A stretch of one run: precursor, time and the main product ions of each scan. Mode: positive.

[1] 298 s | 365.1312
over 15%: m/z 365.1348
up to 15%: m/z 127.0753,145.1196,175.2279,189.1230,196.0814,243.0971,252.1659,277.0419,331.2080,332.6569,347.1938,348.2485,363.1745,363.2141,363.2493

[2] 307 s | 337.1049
over 15%: m/z 335.2130,337.1037
up to 15%: m/z 124.0876,133.0815,145.0333,167.0460,170.0167,201.1274,205.1231,227.0555,237.1197,248.0970,255.2343,271.0649,271.1631,318.1470,335.1749

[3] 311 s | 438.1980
over 15%: m/z 438.1963
up to 15%: m/z 93.0714,103.0559,119.0839,121.0349,126.9790,129.0801,145.0933,148.0805,174.9964,206.0721,207.0979,210.1529,228.0730,229.0695,245.1715,268.1694,268.2606,302.1093,394.0538,394.3143,401.2137

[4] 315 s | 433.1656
over 15%: m/z 95.0826,121.0408,123.1172,146.0575,186.1191,230.1305,291.1588,297.1671,309.2557,379.1021,397.3083,413.2979,418.2071,418.2800,431.2425

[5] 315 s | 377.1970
over 15%: m/z 377.1944
up to 15%: m/z 101.0561,105.0321,106.0367,111.0421,123.0431,129.0541,133.0815,149.1298,151.0938,163.0665,169.1261,171.0968,177.0891,178.0931,183.1012,191.1783,193.1607,212.1437,226.0849,255.1690,375.2409

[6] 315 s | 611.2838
over 15%: m/z 177.0897,414.1785,414.6798,415.1825
up to 15%: m/z 105.0325,123.0413,178.0925,257.0689,273.1683,275.0784,343.0857,345.0991,346.0999,361.0916,363.1080,379.1043,380.1092,403.1385,415.6798,416.1809,433.1564,609.2853

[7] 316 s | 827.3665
over 15%: m/z 415.2058,417.1928,433.1619,434.1623
up to 15%: m/z 105.0311,119.0821,177.0923,180.0744,195.1165,271.1074,395.2017,396.2074,405.9304,433.2459,435.1581,436.1725,437.2936,441.1687,467.3406,726.4484,771.4545,823.5079

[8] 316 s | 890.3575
over 15%: m/z 345.1003,361.0952,379.1059,395.2108,417.1850,496.1461,497.1466
up to 15%: m/z 105.0698,167.1025,177.0884,222.1629,239.0632,257.0630,263.0556,279.1638,289.0393,343.0869,344.0814,346.1017,434.1645,498.1436,619.7736

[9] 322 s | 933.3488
over 15%: m/z 371.0780,389.0866,451.0377,469.0472,619.2234,620.2275
up to 15%: m/z 149.0563,178.9985,249.0419,250.0456,267.0499,285.0639,309.0424,327.0513,345.0651,347.0079,470.0486,471.0502,621.2183,622.2407,637.2339,638.2352

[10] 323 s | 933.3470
over 15%: m/z 267.0522,371.0760,451.0368,469.0487,619.2220,620.2284
up to 15%: m/z 149.0591,160.9876,178.9990,197.0123,223.0264,249.0450,285.0639,309.0424,327.0531,345.0630,347.0075,389.0887,453.0359,621.2200,637.2418,933.3420

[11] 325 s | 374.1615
over 15%: m/z 105.0319,149.0584,150.0609
up to 15%: m/z 95.0884,106.0353,127.1133,142.0795,151.0638,155.1028,228.1112,268.2606,269.2629,282.2850,315.1143,326.1652,356.2015,372.2846

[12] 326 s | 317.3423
over 15%: m/z 105.0326,149.0583,150.0627
up to 15%: m/z 94.0598,102.0934,106.0371,108.0910,115.0390,119.0829,151.0644,161.1275,219.2017,266.8360,298.1722

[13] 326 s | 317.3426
over 15%: m/z 105.0324,149.0587,150.0627
up to 15%: m/z 83.0274,101.0608,104.9496,106.0370,126.1401,134.1064,136.1190,139.1092,139.1468,141.9611,151.0585,173.0909,175.1462,194.1575,239.0708,260.1877,274.1802,279.2269,281.2495

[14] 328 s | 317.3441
over 15%: m/z 105.0325,149.0584,150.0614
up to 15%: m/z 93.0694,125.0973,127.1201,128.0813,133.0976,151.0712,155.1054,165.1243,165.1601,173.1130,189.1667,194.1596,203.1768,207.1751,245.2228,246.2348,253.2546,263.2345,315.2776

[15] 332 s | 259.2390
over 15%: m/z 183.1728,240.2314,241.2165
up to 15%: m/z 95.0850,96.0895,109.1011,123.1148,125.0934,125.1530,135.1133,149.1348,159.1376,163.1478,165.1605,182.1880,184.1801,187.1623,239.1644,240.8387,242.2199,244.1359,257.2696

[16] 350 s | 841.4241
over 15%: m/z 841.4163
up to 15%: m/z 107.0869,129.0508,183.0509,306.0305,346.4165,400.2547,401.2122,410.4135,423.1967,441.2047,442.2157,447.9434,495.2596,496.2679,515.0298,536.3439,569.2509,641.3240,695.3665,811.3898,837.4623

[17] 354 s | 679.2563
over 15%: m/z 337.1035,338.1064,365.1339
up to 15%: m/z 102.0673,166.1300,234.1535,243.0561,281.1240,300.1669,309.2036,309.2770,337.2120,341.2074,357.1917,365.1997,366.1364,390.6946,532.2949,645.4054,675.9064,677.3264,677.4008

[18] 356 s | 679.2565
over 15%: m/z 337.1039,338.1037,365.1342,366.1321
up to 15%: m/z 95.0205,135.1028,147.1141,162.0955,163.0750,183.1394,233.1654,265.1529,270.1849,290.1114,333.1970,335.2066,336.2182,364.9902,373.1946,535.2983,645.4499,676.2982

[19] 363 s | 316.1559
over 15%: m/z 105.0334,177.0902,178.0944
up to 15%: m/z 106.0380,111.0755,123.0485,143.1075,149.0565,150.0601,275.0137,298.2649

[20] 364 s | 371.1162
over 15%: m/z 105.0320,163.0738,164.0807,371.1134
up to 15%: m/z 106.0339,113.0898,115.0753,166.9920,168.9865,194.9721,195.0137,206.9691,293.0359,295.0197,297.0335,298.0452,309.1020,310.1200,352.7242,355.3203,369.1096,369.1382

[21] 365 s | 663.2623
over 15%: m/z 365.1333,366.1392
up to 15%: m/z 95.0885,105.0332,124.0766,125.0907,139.0718,141.1120,173.0922,178.9930,183.1127,193.1609,199.1446,287.9924,315.1753,317.2078,359.7113,367.1374,386.1726,409.1777,427.0891,452.3131

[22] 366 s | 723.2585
over 15%: m/z 381.1094,382.1132
up to 15%: m/z 105.0311,119.0851,133.0976,293.2048,304.1722,339.2306,343.2116,351.7317,377.2310,378.2472,379.2377,381.1722,383.1080,384.1113,396.1521,454.2219,567.7171,705.4255,711.4953,721.4645

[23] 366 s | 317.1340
over 15%: m/z 105.0322,257.0697,317.1315
up to 15%: m/z 120.0220,123.0057,149.0585,166.9997,177.0910,183.1072,185.0126,203.0281,209.0538,211.0631,217.0747,223.1063,239.0591,273.1639,274.1868,275.0768,276.0823,280.2345,293.0820

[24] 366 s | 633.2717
over 15%: m/z 633.2643
up to 15%: m/z 105.0303,110.0657,133.0838,147.1191,163.1122,177.1120,237.1289,258.1649,290.2776,317.1371,327.2829,361.0887,365.1374,381.1800,544.1855,550.3715,614.4438,631.2932

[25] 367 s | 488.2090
over 15%: m/z 177.0903,257.0690,317.1311,457.1752
up to 15%: m/z 105.0317,123.0425,163.0741,185.0169,220.0845,221.9633,226.0813,229.0896,239.9660,258.0807,275.0792,276.0824,318.1349,319.1305,338.0453,379.1061,385.1136,458.1782

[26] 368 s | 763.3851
over 15%: m/z 365.1339,421.2313,422.2342
up to 15%: m/z 146.9807,163.0797,190.9840,221.0511,221.1417,321.1418,322.1452,366.1407,422.3087,423.0892,423.2374,435.0897,436.0955,437.0845,530.3285

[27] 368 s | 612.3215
over 15%: m/z 101.0583,105.0318,111.0400,129.0526,177.0903,178.0902,201.1136,227.1993,273.1686,377.1907,401.2158,402.2202,473.2715,577.3063,595.3115,596.3190
up to 15%: m/z 155.1044,378.1994,395.2162,435.2132,475.2815,578.3092

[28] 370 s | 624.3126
over 15%: m/z 137.1349,142.9364,159.1351,201.1150,229.1334,247.2023,254.1461,259.2267,281.1351,322.1599,327.1787,330.1487,353.0194,365.1280,366.1439,423.2274,439.2710,441.7538,468.1320,601.8542,621.6265,624.3063

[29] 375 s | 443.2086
over 15%: m/z 443.2032
up to 15%: m/z 109.0980,110.0657,133.0793,167.1025,195.1221,233.1292,239.1047,240.9866,241.1183,249.1817,264.1635,293.2150,311.0626,314.2053,351.2509,363.2472,363.3106,364.3386,419.1721,421.1724,441.3136

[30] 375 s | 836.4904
over 15%: m/z 341.2644,342.2672,421.2192,422.2226,834.5727
up to 15%: m/z 227.2011,287.1966,319.2867,336.3116,337.2269,418.2672,421.2963,423.2204,436.2906,438.2467,443.2022,488.3570,755.4611,756.4825,761.4763,819.5590,833.3858

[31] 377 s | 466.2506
over 15%: m/z 385.2916,386.2939
up to 15%: m/z 133.0838,143.1075,149.1346,177.0828,177.1172,179.1099,210.1244,211.0650,283.1723,284.1687,313.2403,366.3173,380.1829,381.1721,385.3563,387.2901,437.1971,449.3535,451.3624,463.2877

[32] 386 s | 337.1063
over 15%: m/z 337.1042
up to 15%: m/z 98.9855,141.1095,142.9437,151.0939,170.1074,191.1048,296.2595,335.2466

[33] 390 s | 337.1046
over 15%: m/z 337.1031
up to 15%: m/z 127.1448,150.1051,151.0997,296.1913,321.2398,335.2188

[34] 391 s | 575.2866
over 15%: m/z 575.2831
up to 15%: m/z 105.0331,112.0773,121.0715,133.0839,142.9340,149.0577,151.0310,163.0753,174.1112,177.1103,193.0828,221.1172,240.1451,313.0471,365.1378,414.2649,455.3335,471.3254,496.4169,573.2531,573.3845

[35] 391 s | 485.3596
over 15%: m/z 133.0848,151.1079,476.8401,477.3419,477.8421,479.3170,482.4078,483.4100,485.3547
up to 15%: m/z 102.0660,113.8884,177.1333,221.1401,254.1367,291.7260,392.7470,396.2372,465.3743,466.3880,468.3320,479.8207,483.8413

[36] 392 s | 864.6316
over 15%: m/z 864.6243
up to 15%: m/z 133.0860,177.1151,221.1405,230.0402,241.2246,265.1595,281.1539,301.2841,337.1175,337.1613,452.7868,470.7899,578.2061,655.3685,695.9319,740.4861,847.6029,849.5659,849.6321,862.4878,862.6304

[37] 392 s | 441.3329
over 15%: m/z 351.2012,432.8156,433.3148,435.2914,435.7971,441.3275
up to 15%: m/z 133.0845,188.1052,243.1460,251.1566,257.2426,274.1770,287.1832,315.1776,323.7355,338.7418,340.2065,340.7081,420.2306,421.3526,433.8109,439.8213

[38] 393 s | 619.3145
over 15%: m/z 499.3600,619.3089
up to 15%: m/z 133.0822,142.9373,177.1131,195.0553,221.0734,221.1375,239.0857,275.1952,319.2117,320.7518,363.2460,443.2720,483.2652,500.3600,501.3510,515.3478,539.3519,596.8749,617.1802,617.2894

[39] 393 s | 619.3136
over 15%: m/z 619.3087
up to 15%: m/z 133.0848,142.9366,151.0336,177.0483,177.1099,195.0642,221.0722,237.0653,239.0872,252.1593,265.1020,339.2505,495.3242,499.3584,500.3590,539.3503,540.4478,615.4856,616.4831,617.2957,617.4177

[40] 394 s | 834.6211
over 15%: m/z 834.6131
up to 15%: m/z 117.0866,163.1502,184.0769,189.9905,207.0103,209.0421,254.9420,270.2176,294.1859,329.2242,337.1974,409.2979,427.1625,463.2489,556.2731,636.3699,654.8435,805.3738,817.5854,819.5734,832.5951

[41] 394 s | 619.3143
over 15%: m/z 619.3092
up to 15%: m/z 133.0832,142.9333,177.1105,195.0596,232.1224,252.1720,265.1661,279.2102,283.1140,283.2581,287.1449,301.2787,499.3576,500.3672,501.3728,515.3575,539.4169,540.4194,599.4888,617.2905,617.4035

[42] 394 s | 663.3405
over 15%: m/z 543.3854,544.3904,663.3328
up to 15%: m/z 142.9372,169.9596,177.1543,195.0565,239.0845,243.1179,265.0990,283.1084,287.1432,297.2403,299.7259,319.2210,365.1334,427.2994,561.3879,563.3896,583.3858,644.4960,659.5120

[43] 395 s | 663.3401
over 15%: m/z 543.3849,663.3343
up to 15%: m/z 133.0846,142.9379,151.0315,195.0616,221.1412,239.0850,265.0930,283.1183,287.1449,319.2219,499.3534,539.3535,544.3873,561.3973,562.4007,563.4036,583.4374,584.4500,659.5119,660.5177

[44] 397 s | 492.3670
over 15%: m/z 102.0646,133.0854,392.7525,393.7518,483.8497,484.3489,484.8453,486.3251,486.8307,492.3617
up to 15%: m/z 166.0916,177.1138,239.2340,268.7167,296.1845,327.2004,355.2730,430.8157,471.9770,485.3478,489.3561,490.8143

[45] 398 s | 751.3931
over 15%: m/z 631.4374,632.4337,747.5644,751.3878
up to 15%: m/z 221.1321,265.0945,265.1633,283.2648,306.3049,309.1302,355.2940,413.1888,446.2990,503.2921,635.3726,649.4430,650.4501,651.4602,671.4971,672.4913,731.5336,748.5601

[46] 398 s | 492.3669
over 15%: m/z 133.0841,177.1120,392.7451,483.8483,484.3496,484.8485,486.3273,492.3627
up to 15%: m/z 221.1490,257.2460,283.1731,327.1987,340.2016,393.2480,395.2253,407.1754,474.3621,485.3477,486.8018,486.8317,489.3697,490.3420

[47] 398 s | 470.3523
over 15%: m/z 451.3601,452.3629,461.8365,468.3881,470.3488
up to 15%: m/z 133.0853,177.1074,257.2459,265.1635,283.1726,362.2203,370.7320,371.2356,373.2120,388.2028,453.3634,455.3495,462.3362,462.8404,463.3329,464.3127,464.8098

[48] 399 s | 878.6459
over 15%: m/z 781.5301,878.6407
up to 15%: m/z 133.0829,175.1146,178.1294,284.2794,353.2022,403.1552,413.1997,570.3538,679.4147,777.5745,777.7372,778.5626,782.5285,783.5289,784.5559,795.4888,830.0306,861.6198,862.4901,862.6119

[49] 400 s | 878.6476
over 15%: m/z 781.5350,878.6409
up to 15%: m/z 175.0962,183.2121,195.1331,217.0746,271.2580,283.2596,304.1583,366.2792,397.2092,399.3014,441.2467,642.4080,704.2166,781.6065,782.5302,783.5252,818.6084,828.6850,861.6076,862.6134

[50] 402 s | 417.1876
over 15%: m/z 415.2817,417.1839
up to 15%: m/z 101.0628,105.0320,123.0444,133.0862,183.0803,201.1105,221.1329,229.0928,230.1547,255.0819,257.0704,275.0798,318.1912,319.1940,327.7075,345.1038,348.1909,361.0985,391.0717,401.2116

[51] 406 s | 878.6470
over 15%: m/z 283.2610,871.5704,878.6412
up to 15%: m/z 101.0556,133.0833,220.9795,284.2635,305.1593,309.1897,327.2078,346.2390,355.2822,590.8386,647.1345,783.4858,834.4254,861.6099,863.6042,871.0511,872.0660,873.5458,874.5414

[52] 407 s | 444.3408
over 15%: m/z 444.3366
up to 15%: m/z 105.0679,107.0881,144.0822,175.1123,189.1670,244.1859,255.2310,280.8576,285.2562,289.1545,340.2146,375.2108,377.2007,400.1317,426.3480,441.1110

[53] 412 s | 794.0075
over 15%: m/z 133.0862,177.1092,283.2624,284.2642,393.1998,783.5047,790.5861,791.5178,791.5920,792.0212,794.0012
up to 15%: m/z 134.0948,195.1219,221.1370,227.1572,305.1472,337.1076,503.1460,525.2822,528.2836,784.7944,785.4127

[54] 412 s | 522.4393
over 15%: m/z 133.0831,145.1208,177.1123,221.1413,265.1604,327.1986,509.4041
up to 15%: m/z 127.1425,140.1124,193.1138,202.1014,210.1476,227.2293,315.2889,349.2417,361.2915,387.2360,406.2390,471.2429,474.1996,505.4129,510.3970

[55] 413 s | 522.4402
over 15%: m/z 133.0867,145.1208,177.1107,327.2005,509.4049
up to 15%: m/z 117.0924,183.2087,189.0957,204.1586,215.1402,217.1803,221.1373,240.2436,283.1709,283.2631,289.2440,291.7259,356.8061,375.1719,433.3407,443.3347,501.1551

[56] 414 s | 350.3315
over 15%: m/z 151.0954,152.0995
up to 15%: m/z 107.0662,114.1346,127.1484,133.0849,163.1504,183.2109,331.2985,333.2970,334.2949

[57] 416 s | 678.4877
over 15%: m/z 111.0420,141.0908,142.0844,149.0595,175.0963,200.8597,219.1448,253.1108,273.1706,281.1906,283.2539,295.2545,337.0983,338.1085,365.1347,366.1421,419.2326,441.2943,537.3064,664.4595,669.7126,678.4902

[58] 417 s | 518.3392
over 15%: m/z 239.1481,421.3506,422.3568,438.3750
up to 15%: m/z 106.0341,117.0890,146.0938,177.0876,271.2691,340.1949,351.7509,396.1962,413.2178,423.3607,428.2408,439.3839,439.9134,440.3889,481.3576,499.2881,511.0087,512.8621

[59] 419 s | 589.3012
over 15%: m/z 589.2998
up to 15%: m/z 126.9432,149.0134,160.9511,195.0611,239.0858,239.1664,254.1462,259.1339,261.1381,274.1376,284.1355,289.2050,309.2791,312.2948,353.2608,469.3513,476.1892,485.3383,510.3506,511.4379,549.1087

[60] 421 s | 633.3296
over 15%: m/z 633.3235
up to 15%: m/z 105.0677,133.0867,151.0312,188.0990,207.9800,221.1326,243.1222,265.1004,275.2262,331.1752,513.3760,514.3720,515.3784,529.3566,554.4528,623.4249,625.4056,630.2381,630.4153,631.2373,631.4482

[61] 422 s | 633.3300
over 15%: m/z 513.3765,633.3250
up to 15%: m/z 121.1025,177.1124,221.1510,265.1723,277.8364,285.2821,317.7107,421.2373,425.3236,481.2605,502.6688,514.3978,553.3679,553.4316,554.4305,575.7029,623.4374,630.2404,631.4542,631.5192

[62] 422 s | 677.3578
over 15%: m/z 337.1020,365.1340,557.4011,677.3497
up to 15%: m/z 137.0579,167.9207,231.9042,239.0860,283.1222,287.1592,299.1890,309.1436,310.1337,338.0960,397.2843,435.7273,459.2906,558.3983,573.4026,586.9871,592.3702,609.2753

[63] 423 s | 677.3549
over 15%: m/z 365.1367,557.3975,675.4617,677.3495
up to 15%: m/z 142.9348,186.1217,239.0822,265.1107,271.2533,272.2672,287.1355,310.1406,323.2021,337.1030,366.1433,387.2589,558.3982,559.3907,597.4503,598.4642,629.8862,653.3838

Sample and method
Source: Homo sapiens
Mass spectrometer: maXis
Material: skin swab
Dataset: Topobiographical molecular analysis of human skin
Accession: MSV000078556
